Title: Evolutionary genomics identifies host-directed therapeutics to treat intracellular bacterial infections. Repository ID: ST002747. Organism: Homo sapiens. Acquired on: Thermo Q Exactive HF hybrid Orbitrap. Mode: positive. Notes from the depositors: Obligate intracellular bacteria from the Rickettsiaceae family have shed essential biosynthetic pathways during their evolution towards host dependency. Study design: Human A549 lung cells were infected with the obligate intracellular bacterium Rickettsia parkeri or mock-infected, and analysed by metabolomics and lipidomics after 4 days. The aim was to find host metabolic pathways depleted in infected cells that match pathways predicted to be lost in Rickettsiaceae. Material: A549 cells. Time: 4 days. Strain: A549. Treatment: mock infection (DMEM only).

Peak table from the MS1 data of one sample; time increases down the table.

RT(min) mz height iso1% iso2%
9.59 810.754 7.3e5 71 -
9.61 822.751 2.2e6 52 -
9.61 355.009 9.9e5 - -
9.61 1039.851 8.7e5 - -
9.61 959.781 7.6e5 - -
9.61 836.770 6.9e6 55 18
9.61 575.503 6.8e6 - -
9.61 354.744 1.5e6 53 -
9.61 354.995 1.4e6 - -
9.61 354.758 1.2e6 49 -
9.61 1489.084 1.1e6 96 49
9.61 1419.801 9.2e5 - -
9.61 1460.033 8.0e5 73 -
9.61 577.511 7.6e5 - -
9.62 850.785 5.1e6 60 24
9.62 1503.098 1.5e6 93 -
9.62 1523.053 1.1e6 82 -
9.62 989.836 1.1e6 - -
9.62 1420.215 9.3e5 - -
9.62 924.799 7.4e5 73 -
9.63 808.729 1.3e6 40 -
9.63 760.584 1.1e6 - -
9.63 1064.863 1.0e6 59 39
9.63 771.647 9.4e5 - -
9.64 1038.847 8.8e5 - -
9.64 521.456 3.2e6 34 -
9.64 576.507 3.0e6 - -
9.64 301.790 1.8e6 - -
9.64 1568.382 1.4e6 - -
9.64 603.534 1.0e6 - -
9.64 493.425 9.5e5 32 -
9.65 849.773 2.7e6 - -
9.65 1542.369 8.2e5 70 -
9.66 833.736 5.0e6 61 -
9.66 1496.040 1.8e6 - -
9.66 892.793 7.9e5 - -
9.67 877.805 8.0e6 34 9
9.67 1567.381 1.6e6 - -
9.67 301.799 1.1e6 - -
9.67 814.639 8.2e5 - -
9.67 495.441 7.7e5 - -
9.67 848.769 4.7e6 - -
9.67 1593.397 1.2e6 - -
9.67 519.441 1.0e6 - -
9.68 1427.994 8.1e6 85 40
9.68 906.754 3.8e6 67 -
9.68 830.723 3.4e6 56 -
9.68 1495.037 2.1e6 - -
9.68 1569.386 8.4e5 53 -
9.68 361.248 7.4e5 - -
9.69 1449.972 5.6e6 93 53
9.69 601.519 1.5e6 51 -
9.69 1529.116 8.2e5 81 43
9.70 301.794 2.7e6 - -
9.70 230.175 7.7e5 - -
9.71 1594.400 1.1e6 - -
9.71 818.650 8.7e5 - -
9.71 1516.105 7.4e5 - -
9.72 813.638 8.5e5 - -
9.73 797.663 3.4e6 54 21
9.73 944.770 9.7e6 67 -
9.73 547.472 4.1e6 41 -
9.73 1202.337 9.7e5 109 96
9.73 1595.402 7.2e5 - -
9.75 424.363 1.1e6 - -
9.76 823.678 7.2e6 53 -
9.76 874.785 5.1e6 57 -
9.76 1407.005 4.2e6 95 40
9.76 856.738 3.1e6 62 -
9.76 839.653 1.6e6 49 25
9.77 1454.011 2.8e6 84 47
9.77 1475.988 2.2e6 85 53
9.77 880.718 8.5e5 73 -
9.80 970.786 7.5e6 64 -
9.80 1437.974 2.1e6 79 50
9.80 1415.994 2.0e6 95 67
9.80 638.656 1.3e6 - -
9.80 825.684 1.1e6 30 -
9.80 573.488 1.0e6 49 -
9.80 932.769 1.4e6 73 -
9.80 865.667 1.1e6 - -
9.80 1023.882 9.1e5 82 -
9.81 1483.037 7.4e5 - -
9.82 780.708 3.7e6 - -
9.82 952.832 2.7e6 71 -
9.83 849.694 4.9e6 - -
9.83 1497.052 4.8e6 85 -
9.83 938.818 2.2e6 72 -
9.83 301.789 2.0e6 - -
9.83 873.696 1.6e6 - -
9.86 874.699 1.1e6 - -
9.86 850.696 2.9e6 35 -
9.87 978.848 8.4e6 66 -
9.87 1459.037 6.8e6 88 47
9.87 899.710 6.7e6 62 24
9.87 915.684 1.5e6 70 32
9.87 223.684 1.1e6 25 -
9.87 1463.991 8.6e5 70 43
9.88 925.725 6.2e6 63 23
9.88 781.711 2.0e6 - -
9.88 942.702 9.0e5 45 -
9.89 964.833 6.3e6 70 -
9.89 223.691 8.2e5 - -
9.89 1462.047 1.1e6 34 -
9.89 811.678 8.4e5 55 -
9.91 941.700 1.1e6 - -
9.91 1523.066 8.1e5 84 65
9.92 1004.864 8.2e6 74 -
9.92 929.836 5.7e6 - -
9.93 990.848 8.6e6 77 -
9.93 1395.006 6.5e6 83 37
9.93 996.801 5.5e6 - -
9.93 1022.817 4.0e6 74 67
9.93 301.798 1.7e6 - -
9.93 230.195 1.1e6 31 -
9.93 837.694 8.1e5 - -
9.93 230.439 7.8e5 - -
9.94 1425.973 2.4e6 - -
9.94 230.188 1.2e6 32 -
9.94 778.728 9.2e5 66 -
9.95 1485.052 1.4e6 88 67
9.95 958.785 1.1e6 91 -
9.95 1398.019 9.4e5 - -
9.95 230.446 7.4e5 - -
9.95 882.755 3.6e6 - -
9.95 976.833 3.3e6 52 -
9.95 901.804 1.8e6 - -
9.95 1025.822 1.2e6 - -
9.96 914.818 9.2e6 72 -
9.96 928.832 9.1e6 - -
9.96 997.804 3.9e6 - -
9.96 961.798 3.2e6 77 -
9.97 1403.995 4.1e6 95 43
9.97 1016.865 2.8e6 89 -
9.97 1426.979 2.5e6 - -
9.97 826.729 2.0e6 68 -
9.97 1531.130 1.5e6 90 43
9.98 1030.880 2.3e6 90 -
9.98 604.538 1.4e6 32 -
9.98 951.743 8.9e5 - -
9.98 1002.847 8.1e5 84 -
9.98 883.758 2.3e6 - -
9.98 987.813 1.1e6 94 -
9.98 1446.824 9.6e5 105 -
9.99 1451.987 9.2e6 93 42
9.99 954.848 8.3e6 - -
9.99 900.800 2.9e6 - -
9.99 1517.116 1.1e6 97 53
9.99 361.766 1.0e6 46 -
9.99 362.017 1.0e6 - -
10.01 940.833 9.5e6 68 -
10.01 966.848 4.8e6 70 -
10.01 603.535 3.8e6 - -
10.01 911.782 3.4e6 66 -
10.01 752.713 3.2e6 48 17
10.01 926.817 2.9e6 79 -
10.01 1455.001 1.5e6 - -
10.01 361.752 1.3e6 - -
10.01 362.002 1.3e6 - -
10.01 1447.250 1.0e6 94 -
10.02 955.851 5.2e6 - -
10.02 852.744 4.4e6 - -
10.02 891.684 8.8e5 - -
10.02 878.761 2.1e6 - -
10.02 937.796 1.6e6 80 -
10.03 875.710 2.4e6 61 19
10.03 1480.016 1.2e6 - -
10.04 980.863 4.8e6 56 -
10.04 853.748 2.6e6 42 -
10.04 1276.355 7.6e5 102 -
10.04 838.786 3.1e6 65 22
10.04 1458.031 1.9e6 - -
10.04 952.776 1.7e6 - -
10.04 879.764 1.4e6 - -
10.04 773.664 8.5e5 - -
10.04 954.789 8.3e5 - -
10.05 714.618 4.4e6 55 14
10.05 852.798 2.8e6 54 -
10.05 1477.068 1.8e6 - -
10.05 837.771 1.2e6 - -
10.07 1456.025 4.3e6 76 -
10.07 301.788 2.6e6 - -
10.07 495.441 1.6e6 44 -
10.07 393.231 8.3e5 - -
10.07 881.826 8.1e5 - -
10.08 1476.063 6.0e6 - -
10.08 799.678 5.3e6 51 17
10.08 909.773 4.9e6 - -
10.08 1478.003 2.6e6 89 -
10.08 369.351 1.9e6 - -
10.08 953.778 1.2e6 - -
10.08 797.733 6.8e6 16 -
10.08 866.808 4.0e6 31 -
10.08 1571.412 1.9e6 108 50
10.08 1597.429 1.7e6 64 -
10.10 908.770 7.1e6 - -
10.10 521.456 6.1e6 - -
10.10 934.785 6.7e6 74 -
10.10 851.787 3.0e6 - -
10.10 841.669 2.4e6 - -
